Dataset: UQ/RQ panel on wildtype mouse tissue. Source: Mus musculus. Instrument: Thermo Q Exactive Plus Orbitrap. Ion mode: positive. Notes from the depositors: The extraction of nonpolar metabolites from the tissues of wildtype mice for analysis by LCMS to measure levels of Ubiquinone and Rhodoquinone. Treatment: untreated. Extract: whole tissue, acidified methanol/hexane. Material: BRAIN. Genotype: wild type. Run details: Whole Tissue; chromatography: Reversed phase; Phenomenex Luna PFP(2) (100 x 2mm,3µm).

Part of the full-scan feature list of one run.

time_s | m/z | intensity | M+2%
586 | 719.547 | 3.9e4 | -
586 | 786.017 | 3.5e4 | -
586 | 765.063 | 2.8e4 | -
587 | 803.480 | 8.7e4 | -
587 | 887.562 | 6.7e4 | -
587 | 948.571 | 6.5e4 | -
587 | 837.975 | 4.4e4 | -
587 | 936.442 | 4.3e4 | -
587 | 850.988 | 4.2e4 | -
587 | 929.778 | 3.9e4 | -
587 | 641.366 | 2.7e4 | -
587 | 916.449 | 1.1e5 | -
587 | 818.436 | 5.4e4 | -
587 | 801.509 | 5.3e4 | -
587 | 656.569 | 4.7e4 | -
587 | 622.374 | 3.4e4 | -
587 | 828.992 | 1.1e5 | -
587 | 791.989 | 9.9e4 | -
587 | 775.530 | 8.8e4 | -
587 | 868.968 | 3.7e4 | -
587 | 864.439 | 1.2e5 | -
587 | 773.593 | 1.1e5 | -
587 | 804.996 | 8.0e4 | -
587 | 948.553 | 6.0e4 | -
587 | 845.006 | 4.0e4 | -
587 | 876.494 | 6.8e4 | -
587 | 789.030 | 5.7e4 | -
587 | 867.975 | 4.1e4 | -
587 | 630.626 | 2.5e4 | -
587 | 826.498 | 6.6e4 | -
587 | 869.472 | 6.0e4 | -
587 | 860.971 | 3.7e4 | -
587 | 662.399 | 2.9e4 | -
587 | 885.548 | 8.3e4 | -
587 | 858.557 | 9.1e4 | -
587 | 844.477 | 7.5e4 | -
587 | 895.472 | 7.1e4 | -
587 | 853.997 | 4.0e4 | -
587 | 851.978 | 3.9e4 | -
588 | 764.749 | 9.5e4 | -
588 | 818.447 | 7.7e4 | -
588 | 818.568 | 5.7e4 | -
588 | 799.555 | 4.6e4 | -
588 | 808.003 | 2.9e4 | -
588 | 651.423 | 2.7e4 | -
588 | 902.505 | 5.5e4 | -
588 | 775.018 | 3.7e4 | -
588 | 891.644 | 1.1e5 | -
588 | 868.473 | 4.9e4 | -
588 | 636.379 | 3.0e4 | -
588 | 805.592 | 7.2e4 | -
588 | 791.998 | 6.2e4 | -
588 | 708.536 | 3.5e4 | -
588 | 802.464 | 8.0e4 | -
588 | 822.597 | 4.2e4 | -
588 | 821.018 | 2.9e4 | -
588 | 935.457 | 4.8e4 | -
588 | 795.578 | 5.6e4 | -
588 | 945.565 | 3.7e4 | -
588 | 844.451 | 8.5e4 | -
588 | 865.457 | 7.9e4 | -
588 | 901.508 | 6.4e4 | -
588 | 902.487 | 5.9e4 | -
588 | 861.446 | 4.8e4 | -
588 | 927.458 | 4.3e4 | -
588 | 843.446 | 4.3e4 | -
588 | 907.456 | 3.8e4 | -
588 | 801.020 | 3.4e4 | -
589 | 883.535 | 6.9e4 | -
589 | 876.548 | 5.6e4 | -
589 | 929.448 | 4.0e4 | -
589 | 859.411 | 9.0e4 | -
589 | 829.004 | 4.7e4 | -
589 | 845.457 | 5.6e4 | -
589 | 868.484 | 5.1e4 | -
589 | 624.204 | 3.5e4 | -
589 | 931.462 | 6.6e4 | -
589 | 792.666 | 5.7e4 | -
589 | 889.462 | 4.8e4 | -
589 | 929.776 | 3.3e4 | -
589 | 826.029 | 3.2e4 | -
589 | 708.541 | 2.8e4 | -
589 | 888.607 | 7.6e4 | -
589 | 870.481 | 5.9e4 | -
589 | 783.995 | 4.1e4 | -
589 | 805.582 | 5.0e4 | -
589 | 803.470 | 4.7e4 | -
589 | 991.423 | 2.9e4 | -
589 | 819.465 | 4.2e4 | -
589 | 833.443 | 3.6e4 | -
589 | 793.679 | 3.1e4 | -
589 | 900.498 | 6.0e4 | -
590 | 773.599 | 9.7e4 | -
590 | 792.992 | 5.9e4 | -
590 | 932.472 | 4.5e4 | -
590 | 908.451 | 4.0e4 | -
590 | 699.534 | 2.5e4 | -
590 | 882.451 | 8.3e4 | -
590 | 830.429 | 6.1e4 | -
590 | 795.567 | 5.5e4 | -
590 | 924.484 | 4.6e4 | -
590 | 971.464 | 4.3e4 | -
590 | 789.018 | 3.8e4 | -
590 | 783.018 | 3.6e4 | -
590 | 872.466 | 1.1e5 | -
590 | 863.495 | 5.1e4 | -
590 | 842.443 | 5.0e4 | -
590 | 909.553 | 4.0e4 | -
590 | 934.435 | 3.3e4 | -
590 | 928.451 | 4.6e4 | -
590 | 978.354 | 3.6e4 | -
590 | 947.568 | 3.0e4 | -
590 | 826.677 | 4.2e4 | -
590 | 947.397 | 4.3e4 | -
590 | 822.604 | 4.2e4 | -
590 | 867.476 | 3.8e4 | -
590 | 738.510 | 3.1e4 | -
590 | 980.319 | 2.9e4 | -
590 | 939.465 | 1.0e5 | -
590 | 944.556 | 6.9e4 | -
590 | 912.441 | 5.6e4 | -
590 | 877.564 | 4.2e4 | -
590 | 803.025 | 3.2e4 | -
590 | 804.024 | 2.6e4 | -
590 | 990.472 | 6.6e4 | -
590 | 805.596 | 5.8e4 | -
590 | 803.457 | 5.6e4 | -
590 | 907.449 | 4.9e4 | -
590 | 604.531 | 4.8e4 | -
590 | 783.998 | 3.9e4 | -
590 | 820.012 | 3.3e4 | -
590 | 793.680 | 3.1e4 | -
590 | 906.459 | 3.1e4 | -
590 | 631.562 | 2.7e4 | -
591 | 926.442 | 7.3e4 | -
591 | 904.595 | 6.2e4 | -
591 | 870.473 | 5.9e4 | -
591 | 829.505 | 4.7e4 | -
591 | 925.494 | 4.0e4 | -
591 | 992.461 | 3.9e4 | -
591 | 761.875 | 3.8e4 | -
591 | 945.398 | 1.1e5 | -
591 | 969.494 | 8.0e4 | -
591 | 988.470 | 7.2e4 | -
591 | 818.449 | 6.1e4 | -
591 | 826.488 | 4.7e4 | -
591 | 932.459 | 4.2e4 | -
591 | 989.435 | 3.5e4 | -
591 | 986.447 | 3.5e4 | -
591 | 801.657 | 2.9e4 | -
591 | 946.413 | 5.2e4 | -
591 | 833.436 | 3.9e4 | -
591 | 785.005 | 2.6e4 | -
591 | 907.419 | 5.8e4 | -
591 | 867.461 | 5.2e4 | -
591 | 886.425 | 1.1e5 | -
591 | 888.447 | 6.9e4 | -
591 | 908.430 | 6.0e4 | -
591 | 721.576 | 3.6e4 | -
591 | 982.305 | 3.4e4 | -
591 | 962.430 | 3.4e4 | -
591 | 828.993 | 3.4e4 | -
591 | 827.681 | 2.9e4 | -
591 | 830.406 | 1.1e5 | -
591 | 783.973 | 4.8e4 | -
591 | 862.456 | 4.5e4 | -
591 | 906.628 | 4.3e4 | -
591 | 820.591 | 3.2e4 | -
591 | 812.014 | 3.0e4 | -
591 | 804.571 | 1.1e5 | -
591 | 938.456 | 1.1e5 | -
591 | 914.450 | 9.2e4 | -
591 | 970.494 | 7.9e4 | -
591 | 889.432 | 6.2e4 | -
591 | 937.460 | 6.1e4 | -
591 | 933.443 | 5.0e4 | -
591 | 924.490 | 4.9e4 | -
591 | 825.479 | 4.4e4 | -
591 | 911.444 | 4.1e4 | -
591 | 921.424 | 3.3e4 | -
591 | 961.425 | 3.2e4 | -
591 | 869.462 | 2.7e4 | -
591 | 887.437 | 1.1e5 | -
591 | 935.454 | 6.1e4 | -
591 | 847.460 | 5.5e4 | -
591 | 818.590 | 5.0e4 | -
591 | 845.457 | 5.0e4 | -
591 | 791.018 | 3.5e4 | -
592 | 832.439 | 5.3e4 | -
592 | 989.447 | 4.1e4 | -
592 | 910.428 | 3.9e4 | -
592 | 919.395 | 3.2e4 | -
592 | 805.584 | 6.1e4 | -
592 | 791.994 | 4.9e4 | -
592 | 910.412 | 4.6e4 | -
592 | 993.427 | 3.6e4 | -
592 | 978.352 | 3.5e4 | -
592 | 912.427 | 5.3e4 | -
592 | 884.561 | 9.9e4 | -
592 | 823.461 | 4.9e4 | -
592 | 842.565 | 4.6e4 | -
592 | 917.410 | 3.6e4 | -
592 | 721.566 | 3.1e4 | -
592 | 982.298 | 2.9e4 | -
592 | 818.424 | 7.9e4 | -
592 | 865.441 | 6.7e4 | -
592 | 947.407 | 4.5e4 | -
592 | 909.551 | 3.3e4 | -
592 | 869.478 | 3.1e4 | -
592 | 893.641 | 2.6e4 | -
592 | 844.452 | 8.4e4 | -
592 | 900.490 | 5.4e4 | -
592 | 841.432 | 5.3e4 | -
592 | 871.474 | 3.6e4 | -
592 | 911.434 | 3.3e4 | -
592 | 792.998 | 4.3e4 | -
592 | 962.416 | 3.9e4 | -
592 | 783.990 | 3.5e4 | -
592 | 889.587 | 3.1e4 | -
592 | 795.025 | 2.7e4 | -
592 | 760.695 | 9.0e4 | -
592 | 888.573 | 7.9e4 | -
592 | 765.637 | 6.0e4 | -
592 | 992.456 | 3.3e4 | -
592 | 796.014 | 2.6e4 | -
593 | 840.428 | 9.6e4 | -
593 | 884.534 | 9.2e4 | -
593 | 800.631 | 5.9e4 | -
593 | 734.672 | 3.0e4 | -
593 | 840.997 | 2.5e4 | -
593 | 764.746 | 8.7e4 | -
593 | 866.447 | 7.9e4 | -
593 | 883.516 | 6.5e4 | -
593 | 827.491 | 5.1e4 | -
593 | 823.457 | 4.9e4 | -
593 | 924.482 | 4.4e4 | -
593 | 868.469 | 4.3e4 | -
593 | 761.875 | 4.0e4 | -
593 | 917.398 | 4.0e4 | -
593 | 820.599 | 3.8e4 | -
593 | 818.015 | 2.8e4 | -
593 | 831.414 | 5.9e4 | -
593 | 911.419 | 4.4e4 | -
593 | 886.555 | 4.0e4 | -
593 | 989.438 | 3.6e4 | -
593 | 766.641 | 3.2e4 | -
593 | 932.467 | 2.7e4 | -
593 | 945.555 | 2.7e4 | -
593 | 892.644 | 6.3e4 | -
593 | 761.811 | 3.3e4 | -
593 | 928.444 | 2.6e4 | -
593 | 991.438 | 3.8e4 | -
593 | 960.425 | 3.4e4 | -
593 | 971.445 | 3.3e4 | -
593 | 764.233 | 7.9e4 | -
593 | 805.591 | 6.6e4 | -
593 | 806.001 | 3.5e4 | -
593 | 748.808 | 4.4e4 | -
593 | 878.406 | 4.3e4 | -
593 | 826.490 | 3.7e4 | -
593 | 805.006 | 3.5e4 | -
593 | 785.000 | 3.1e4 | -
593 | 826.021 | 2.7e4 | -
593 | 819.458 | 4.3e4 | -
593 | 877.553 | 3.7e4 | -
593 | 783.017 | 3.4e4 | -
593 | 927.457 | 3.3e4 | -
594 | 842.443 | 5.2e4 | -
594 | 916.457 | 4.5e4 | -
594 | 845.475 | 4.0e4 | -
594 | 829.535 | 3.8e4 | -
594 | 965.400 | 3.7e4 | -
594 | 895.472 | 3.6e4 | -
594 | 771.994 | 2.7e4 | -
594 | 946.407 | 5.0e4 | -
594 | 935.462 | 4.8e4 | -
594 | 962.430 | 4.1e4 | -
594 | 971.465 | 3.6e4 | -
594 | 839.427 | 7.6e4 | -
594 | 791.021 | 2.8e4 | -
594 | 843.437 | 6.3e4 | -
594 | 925.501 | 3.4e4 | -
594 | 839.402 | 9.2e4 | -
594 | 914.450 | 8.6e4 | -
594 | 888.600 | 8.4e4 | -
594 | 908.454 | 5.0e4 | -
594 | 906.648 | 4.6e4 | -
594 | 912.442 | 4.3e4 | -
594 | 749.251 | 2.7e4 | -
594 | 764.813 | 6.5e4 | -
594 | 783.993 | 4.4e4 | -
594 | 936.455 | 3.3e4 | -
594 | 990.477 | 5.7e4 | -
594 | 883.451 | 4.4e4 | -
594 | 801.668 | 2.8e4 | -
594 | 844.442 | 6.9e4 | -
594 | 853.479 | 6.7e4 | -
594 | 877.572 | 5.7e4 | -
594 | 944.392 | 4.5e4 | -
594 | 861.446 | 4.3e4 | -
595 | 840.427 | 8.2e4 | -
595 | 897.485 | 3.9e4 | -
595 | 971.447 | 3.4e4 | -
595 | 803.443 | 6.2e4 | -
595 | 818.567 | 4.6e4 | -
595 | 862.554 | 3.8e4 | -
595 | 740.797 | 2.9e4 | -
595 | 871.484 | 2.7e4 | -
595 | 761.818 | 2.6e4 | -
595 | 931.459 | 4.2e4 | -
595 | 991.426 | 4.0e4 | -
595 | 829.538 | 4.0e4 | -
595 | 896.467 | 4.4e4 | -
595 | 799.539 | 3.5e4 | -
595 | 911.438 | 3.1e4 | -
595 | 803.025 | 2.9e4 | -
595 | 805.580 | 8.6e4 | -
595 | 861.519 | 5.5e4 | -
595 | 833.442 | 3.1e4 | -
595 | 888.573 | 6.9e4 | -
595 | 841.431 | 5.1e4 | -
595 | 965.391 | 4.0e4 | -
595 | 900.502 | 3.4e4 | -
595 | 827.682 | 2.9e4 | -
595 | 916.445 | 4.5e4 | -
595 | 905.590 | 4.2e4 | -
595 | 830.559 | 3.9e4 | -
595 | 801.653 | 3.0e4 | -
595 | 820.601 | 2.8e4 | -
596 | 818.421 | 6.4e4 | -
596 | 664.458 | 4.3e4 | -
596 | 832.450 | 3.7e4 | -
596 | 790.022 | 3.3e4 | -
596 | 792.001 | 2.9e4 | -
596 | 760.808 | 6.6e4 | -
596 | 847.471 | 4.4e4 | -
596 | 907.468 | 3.4e4 | -
596 | 961.405 | 2.9e4 | -
596 | 969.480 | 4.2e4 | -
596 | 785.006 | 2.8e4 | -
596 | 888.597 | 8.1e4 | -
596 | 845.466 | 3.7e4 | -
596 | 799.554 | 2.8e4 | -
596 | 902.555 | 6.7e4 | -
596 | 901.511 | 6.6e4 | -
596 | 877.550 | 5.0e4 | -
596 | 775.020 | 2.7e4 | -
596 | 853.484 | 6.1e4 | -
596 | 841.410 | 5.5e4 | -
596 | 846.456 | 5.4e4 | -
596 | 831.431 | 3.6e4 | -
596 | 825.486 | 3.1e4 | -
596 | 933.449 | 3.1e4 | -
596 | 923.485 | 3.0e4 | -
596 | 708.537 | 2.6e4 | -
597 | 848.457 | 8.2e4 | -
597 | 846.467 | 5.3e4 | -
597 | 888.439 | 3.8e4 | -
597 | 906.624 | 3.8e4 | -
597 | 926.463 | 3.2e4 | -
597 | 800.640 | 5.1e4 | -
597 | 818.567 | 4.4e4 | -
597 | 944.416 | 4.3e4 | -
597 | 900.488 | 3.6e4 | -
597 | 820.005 | 2.7e4 | -
597 | 801.667 | 2.5e4 | -
597 | 876.569 | 1.0e5 | -
597 | 883.519 | 6.0e4 | -
597 | 969.497 | 5.2e4 | -
597 | 887.427 | 4.5e4 | -
597 | 967.484 | 3.8e4 | -
597 | 912.443 | 3.4e4 | -
597 | 889.584 | 3.1e4 | -
597 | 802.440 | 9.3e4 | -
597 | 840.426 | 7.4e4 | -
597 | 764.233 | 5.1e4 | -
597 | 871.463 | 2.6e4 | -
597 | 960.424 | 2.6e4 | -
597 | 903.567 | 4.5e4 | -
597 | 782.018 | 4.1e4 | -
597 | 916.444 | 3.5e4 | -
597 | 908.453 | 3.4e4 | -
597 | 749.251 | 3.2e4 | -
597 | 937.451 | 2.8e4 | -
597 | 911.569 | 2.7e4 | -
597 | 904.599 | 1.0e5 | -
597 | 883.533 | 6.0e4 | -
597 | 877.572 | 5.2e4 | -
597 | 826.480 | 3.6e4 | -
597 | 790.015 | 3.5e4 | -
597 | 827.996 | 2.9e4 | -
598 | 824.444 | 5.2e4 | -
598 | 846.465 | 4.9e4 | -
598 | 868.472 | 3.7e4 | -
598 | 785.004 | 3.3e4 | -
598 | 929.775 | 3.0e4 | -
598 | 760.874 | 7.6e4 | -
598 | 692.516 | 2.5e4 | -
598 | 748.809 | 6.3e4 | -
598 | 764.812 | 5.5e4 | -
